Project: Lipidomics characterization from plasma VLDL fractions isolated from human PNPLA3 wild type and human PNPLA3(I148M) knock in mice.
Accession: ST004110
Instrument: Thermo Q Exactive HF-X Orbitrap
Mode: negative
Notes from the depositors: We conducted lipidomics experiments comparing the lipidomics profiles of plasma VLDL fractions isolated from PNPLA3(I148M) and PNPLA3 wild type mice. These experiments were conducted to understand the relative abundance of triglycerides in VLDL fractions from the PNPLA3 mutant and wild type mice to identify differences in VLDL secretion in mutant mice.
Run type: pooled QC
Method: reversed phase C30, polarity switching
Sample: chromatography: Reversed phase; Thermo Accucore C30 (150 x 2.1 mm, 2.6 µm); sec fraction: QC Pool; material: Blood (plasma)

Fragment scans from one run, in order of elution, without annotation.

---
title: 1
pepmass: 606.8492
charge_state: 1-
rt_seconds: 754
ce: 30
m_z: [68.9946,77.8886,112.9844,206.1366,230.7603,254.2999,338.3182,376.9165,387.4211,516.2274,543.3027,579.9089]
h: [52.4,29.0,100.0,25.9,28.8,29.2,31.0,26.6,28.6,28.2,27.5,24.0]

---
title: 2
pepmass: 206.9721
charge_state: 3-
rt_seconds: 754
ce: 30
m_z: [56.8279,61.3004,69.2854,118.9921,121.0285,162.5186,162.8929,162.9822,164.8950,178.2222,206.9725,225.4758,301.5082,435.5376]
h: [2.3,2.3,2.4,4.3,2.0,2.0,3.3,100.0,3.3,2.1,51.4,2.5,2.2,2.2]

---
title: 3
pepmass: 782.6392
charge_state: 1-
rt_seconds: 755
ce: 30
m_z: [60.9222,66.0259,69.0886,78.9578,91.0887,96.9314,140.0761,168.0425,220.8853,391.0046,712.1367,722.6190]
h: [11.1,13.4,10.8,53.3,11.4,11.4,10.8,81.5,100.0,13.3,11.6,26.1]

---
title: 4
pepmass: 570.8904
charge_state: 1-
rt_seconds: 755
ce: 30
m_z: [68.9946,75.0669,102.0642,104.9864,112.9845,130.8941,134.1454,220.8798,220.8955,220.9172,225.1180,236.8877,252.1087,412.2801,452.2254]
h: [68.5,15.1,14.0,17.7,87.5,19.3,18.3,100.0,32.2,16.5,20.5,14.6,16.2,21.7,17.8]

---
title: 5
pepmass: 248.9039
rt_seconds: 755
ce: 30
m_z: [112.9844,154.9729,248.9012]
h: [63.9,100.0,68.4]

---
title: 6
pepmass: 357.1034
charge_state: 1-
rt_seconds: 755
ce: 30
m_z: [68.9945,112.9845]
h: [25.3,100.0]

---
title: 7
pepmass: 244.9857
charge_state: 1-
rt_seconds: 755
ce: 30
m_z: [118.9232,180.9888]
h: [6.3,100.0]

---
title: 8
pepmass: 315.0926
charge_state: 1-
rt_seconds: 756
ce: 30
m_z: [68.9945,112.9845]
h: [26.1,100.0]

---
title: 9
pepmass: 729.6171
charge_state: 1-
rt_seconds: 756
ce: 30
m_z: [160.0886,235.2153,401.9392,413.3531]
h: [86.7,100.0,87.9,94.7]

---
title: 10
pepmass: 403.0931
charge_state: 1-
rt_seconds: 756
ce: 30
m_z: [59.0556,59.9076,73.9450,77.0309,77.9407,84.9342,98.1042,100.9324,112.9844,115.9196,131.1547,158.9747,195.1518,359.4103]
h: [4.1,4.0,4.9,5.2,4.5,4.2,4.2,61.7,10.7,100.0,4.5,58.9,5.0,4.7]

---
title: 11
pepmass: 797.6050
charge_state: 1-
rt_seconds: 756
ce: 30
m_z: [68.9946,69.0864,77.9267,112.9845,125.9677,144.0689,146.1606,157.0524,187.1195,268.3263,281.2264,402.9706,435.7634,453.4595,478.8968,627.5394,640.7394,781.6691]
h: [48.2,5.7,5.3,100.0,5.2,5.5,5.8,5.2,5.9,5.8,5.3,5.6,5.2,5.0,5.0,5.4,5.2,6.2]

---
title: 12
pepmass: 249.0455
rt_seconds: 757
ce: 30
m_z: [112.9845,154.9728]
h: [66.2,100.0]

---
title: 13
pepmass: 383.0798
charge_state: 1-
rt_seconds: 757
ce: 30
m_z: [51.0008,68.9946,112.9845,129.0491,135.1251,240.7509,327.0423]
h: [3.1,13.8,100.0,3.3,4.1,3.6,3.1]

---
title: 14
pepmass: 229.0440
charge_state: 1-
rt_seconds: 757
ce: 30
m_z: [68.9945,112.9845,196.9153]
h: [26.9,100.0,10.3]

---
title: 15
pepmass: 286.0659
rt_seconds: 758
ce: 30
m_z: [68.9945,112.9845,183.9128]
h: [22.3,100.0,2.8]

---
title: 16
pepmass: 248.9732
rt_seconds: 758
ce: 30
m_z: [154.9729,248.9735]
h: [0.7,100.0]

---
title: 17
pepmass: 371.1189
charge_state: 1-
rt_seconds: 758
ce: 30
m_z: [52.9236,62.9623,68.9945,91.0866,112.9844,127.8558,162.1855,174.2257,224.7776,287.7479]
h: [3.8,4.1,28.3,4.8,100.0,4.2,4.8,4.6,13.4,5.6]

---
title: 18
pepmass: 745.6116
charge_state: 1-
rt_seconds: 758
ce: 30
m_z: [55.0462,65.9155,65.9178,89.0233,101.9874,224.9977,405.4750,508.3821,526.9449]
h: [42.3,40.8,57.7,52.6,53.8,100.0,40.4,47.4,43.1]

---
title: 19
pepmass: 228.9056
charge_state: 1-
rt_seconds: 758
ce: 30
m_z: [68.9945,112.9845,196.9155,228.9056]
h: [27.9,100.0,11.5,7.4]

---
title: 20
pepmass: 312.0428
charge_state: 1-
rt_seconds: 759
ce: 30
m_z: [68.9945,112.9845]
h: [15.7,100.0]

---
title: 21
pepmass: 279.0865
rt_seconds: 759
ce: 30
m_z: [62.9129,65.9842,69.0080,113.0346,118.9235,118.9914,128.0094,215.1145,224.0536,224.0662,243.1101]
h: [17.9,15.7,16.3,18.0,19.3,27.7,69.2,98.3,25.6,36.0,100.0]

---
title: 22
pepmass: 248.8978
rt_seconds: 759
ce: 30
m_z: [112.9844,154.9729,248.9016]
h: [87.2,100.0,73.6]

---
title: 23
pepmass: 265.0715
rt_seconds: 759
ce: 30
m_z: [53.9389,60.9005,112.9844,169.9877,170.9465,218.2206,237.9559,261.1172]
h: [21.6,26.7,100.0,27.6,39.7,25.2,25.5,24.8]

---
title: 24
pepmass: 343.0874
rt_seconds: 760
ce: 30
m_z: [60.9963,68.9945,112.9845,114.9113,225.2190,225.2298,228.9432,258.8310,267.7413]
h: [2.4,24.7,100.0,2.2,2.5,4.2,2.0,2.1,2.2]

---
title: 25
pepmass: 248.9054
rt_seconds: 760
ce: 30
m_z: [112.9845,154.9728]
h: [82.0,100.0]

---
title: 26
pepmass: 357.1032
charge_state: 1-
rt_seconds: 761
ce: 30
m_z: [68.9945,112.9845]
h: [22.7,100.0]

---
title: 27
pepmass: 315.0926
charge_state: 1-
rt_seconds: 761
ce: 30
m_z: [68.9946,112.9845,223.0782]
h: [21.7,100.0,2.5]

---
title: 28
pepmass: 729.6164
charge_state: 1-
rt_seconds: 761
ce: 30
m_z: [52.9043,178.1573,194.1251,229.9534,327.2759,553.6662,565.0348,597.3233]
h: [77.3,82.9,89.1,90.4,100.0,91.4,82.0,83.8]

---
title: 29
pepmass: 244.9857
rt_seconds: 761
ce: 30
m_z: [112.9845,118.9231,180.9888]
h: [2.2,9.3,100.0]

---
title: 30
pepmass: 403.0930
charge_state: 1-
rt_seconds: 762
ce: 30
m_z: [76.0820,100.9325,112.9845,115.9196,134.0111,158.9747,175.8225,222.8758,269.6994,339.3647,400.7722]
h: [3.9,58.5,8.2,100.0,3.6,59.5,3.9,16.6,3.6,3.6,3.8]

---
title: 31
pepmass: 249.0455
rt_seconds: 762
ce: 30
m_z: [112.9845,154.9728]
h: [76.8,100.0]

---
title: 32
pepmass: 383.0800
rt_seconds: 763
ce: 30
m_z: [68.9945,84.8729,112.1248,112.9845,117.9055,120.0517,234.2830,300.2829]
h: [14.5,3.8,4.0,100.0,3.9,4.0,4.1,4.6]

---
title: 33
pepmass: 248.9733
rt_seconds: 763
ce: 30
m_z: [112.9846,154.9730,248.9734]
h: [0.6,0.8,100.0]

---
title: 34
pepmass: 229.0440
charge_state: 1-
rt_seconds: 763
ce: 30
m_z: [68.9945,112.9845,196.9155]
h: [27.2,100.0,11.6]

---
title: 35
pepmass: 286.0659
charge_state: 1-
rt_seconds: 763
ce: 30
m_z: [68.9945,106.9851,112.9845,183.9127]
h: [24.6,2.6,100.0,4.4]

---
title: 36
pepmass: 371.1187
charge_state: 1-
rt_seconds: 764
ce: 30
m_z: [63.9517,68.9945,70.9120,97.1071,112.9845,156.1282,183.0594,204.0348,242.7826,342.1380]
h: [3.3,29.0,3.4,3.7,100.0,3.8,4.0,3.4,3.8,4.5]

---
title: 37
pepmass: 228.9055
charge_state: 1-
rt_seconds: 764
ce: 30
m_z: [68.9945,112.9845,196.9155,228.9056]
h: [26.4,100.0,8.6,5.9]

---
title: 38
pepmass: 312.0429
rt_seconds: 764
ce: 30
m_z: [67.2611,68.9945,112.9845,301.5182,301.5348]
h: [2.1,13.1,100.0,4.0,2.5]

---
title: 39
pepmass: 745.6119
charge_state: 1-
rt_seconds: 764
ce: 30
m_z: [221.2212,221.2347,267.2954,281.2397,323.8399,363.6619,418.7951,665.7587]
h: [46.5,100.0,21.5,19.1,20.2,20.8,21.0,19.7]

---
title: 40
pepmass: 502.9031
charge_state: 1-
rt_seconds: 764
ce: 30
m_z: [80.0235,82.9607,112.9844,119.9801,134.0487,136.9624,160.1169,221.2108,221.2265,462.5392]
h: [21.5,21.9,24.8,22.1,22.0,22.3,26.1,62.4,100.0,28.8]

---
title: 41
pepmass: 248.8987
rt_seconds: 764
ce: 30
m_z: [112.9844,154.9729]
h: [67.7,100.0]

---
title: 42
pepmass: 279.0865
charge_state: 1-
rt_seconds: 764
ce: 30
m_z: [60.9410,65.9976,104.0198,112.9845,115.0502,128.0090,199.9448,215.1148,221.1289,221.1421,243.1100]
h: [14.7,15.1,13.5,15.4,16.4,46.8,15.7,81.1,28.3,100.0,86.5]

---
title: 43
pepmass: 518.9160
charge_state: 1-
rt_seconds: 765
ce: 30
m_z: [71.0980,78.0932,183.1108,194.0817,221.1260,384.8383]
h: [16.1,15.4,16.4,16.2,100.0,17.4]

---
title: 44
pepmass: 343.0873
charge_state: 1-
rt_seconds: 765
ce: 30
m_z: [68.9945,81.8832,112.9845,221.1470,221.1590]
h: [24.7,2.3,100.0,7.7,5.4]

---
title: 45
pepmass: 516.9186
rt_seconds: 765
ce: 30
m_z: [55.9131,112.9845,132.0811,132.8215,133.8324,174.0838,205.1200,215.2094,407.3879,435.8053]
h: [73.4,90.5,76.1,84.0,72.9,75.2,99.9,76.8,77.6,100.0]

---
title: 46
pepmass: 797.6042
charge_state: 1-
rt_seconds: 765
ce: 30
m_z: [68.9945,103.0387,103.9322,112.9845,176.9017,179.0533,221.0907,230.9221,244.8127,399.4456,473.3527]
h: [46.7,6.9,6.0,100.0,6.8,7.3,37.2,6.0,5.4,5.9,6.9]

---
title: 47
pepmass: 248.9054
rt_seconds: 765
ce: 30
m_z: [112.9844,154.9729]
h: [73.6,100.0]

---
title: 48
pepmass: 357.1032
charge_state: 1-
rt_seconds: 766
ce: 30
m_z: [68.9945,112.9845]
h: [22.8,100.0]

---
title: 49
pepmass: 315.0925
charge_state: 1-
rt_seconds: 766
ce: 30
m_z: [68.9945,112.9845]
h: [22.3,100.0]

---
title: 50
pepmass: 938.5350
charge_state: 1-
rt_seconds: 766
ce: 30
m_z: [68.9946,112.9845,170.9721,180.9720,226.8343,238.1187,262.2582,302.1866,313.3586,541.5660,647.9124]
h: [4.2,100.0,4.0,4.8,3.6,3.9,3.5,4.0,4.3,4.0,4.6]

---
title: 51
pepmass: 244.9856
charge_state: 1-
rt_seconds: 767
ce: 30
m_z: [112.9843,118.9232,180.9888]
h: [2.9,3.3,100.0]

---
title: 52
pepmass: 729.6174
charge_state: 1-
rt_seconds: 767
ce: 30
m_z: [73.9306,98.0761,187.9100,225.1142,235.9485,331.3340,528.2708,550.1780]
h: [71.0,68.1,76.4,92.1,100.0,80.4,75.3,75.7]

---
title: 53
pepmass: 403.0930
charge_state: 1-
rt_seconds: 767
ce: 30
m_z: [100.9324,112.9846,115.9197,158.9748,159.1645,220.9684,292.8619,358.1237,366.1807]
h: [78.6,28.2,100.0,68.4,15.6,97.1,14.7,12.2,12.0]

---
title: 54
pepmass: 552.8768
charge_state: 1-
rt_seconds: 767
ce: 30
m_z: [50.0364,59.8955,68.9945,75.0493,93.9182,112.9846,175.7967,211.2629,221.2538,412.7232]
h: [12.1,13.9,13.5,12.8,12.5,64.6,15.4,14.1,100.0,14.2]

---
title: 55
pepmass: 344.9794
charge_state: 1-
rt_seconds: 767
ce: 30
m_z: [59.0867,68.9944,72.0710,77.8941,112.9845,124.9449,161.1796,188.9869,203.2123,204.9265,231.9211,280.9832]
h: [4.3,11.3,5.0,4.6,32.0,5.0,4.7,4.6,4.8,4.7,4.3,100.0]

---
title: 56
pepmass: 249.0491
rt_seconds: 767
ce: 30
m_z: [112.9844]
h: [100.0]

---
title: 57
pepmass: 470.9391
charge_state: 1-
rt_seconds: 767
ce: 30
m_z: [50.0634,68.9945,110.0977,112.9845,395.1895]
h: [22.1,38.2,18.9,100.0,20.8]

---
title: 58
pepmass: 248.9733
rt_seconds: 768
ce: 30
m_z: [112.9844,248.9733]
h: [0.5,100.0]

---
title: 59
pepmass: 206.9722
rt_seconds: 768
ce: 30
m_z: [118.9919,121.0284,162.8921,162.9821,164.8947,206.9724]
h: [14.7,2.5,2.7,100.0,3.6,30.2]

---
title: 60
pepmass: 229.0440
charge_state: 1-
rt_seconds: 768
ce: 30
m_z: [68.9945,112.9845,196.9154]
h: [27.3,100.0,3.0]

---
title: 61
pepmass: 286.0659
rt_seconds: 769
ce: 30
m_z: [68.9945,112.9846,183.9128]
h: [26.0,100.0,2.4]

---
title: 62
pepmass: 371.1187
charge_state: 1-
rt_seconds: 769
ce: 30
m_z: [54.9035,58.0894,58.9834,68.9945,102.8503,112.9845,114.0120,347.3560,356.4228]
h: [3.1,3.0,2.5,30.3,3.6,100.0,3.5,3.3,3.5]

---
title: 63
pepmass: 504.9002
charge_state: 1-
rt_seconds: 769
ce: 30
m_z: [58.0490,78.0383,78.0614,80.0742,112.9845,122.0995,171.1787,343.7046,448.5456,450.9906]
h: [68.2,74.6,89.9,72.9,100.0,72.9,79.0,84.7,76.4,81.5]
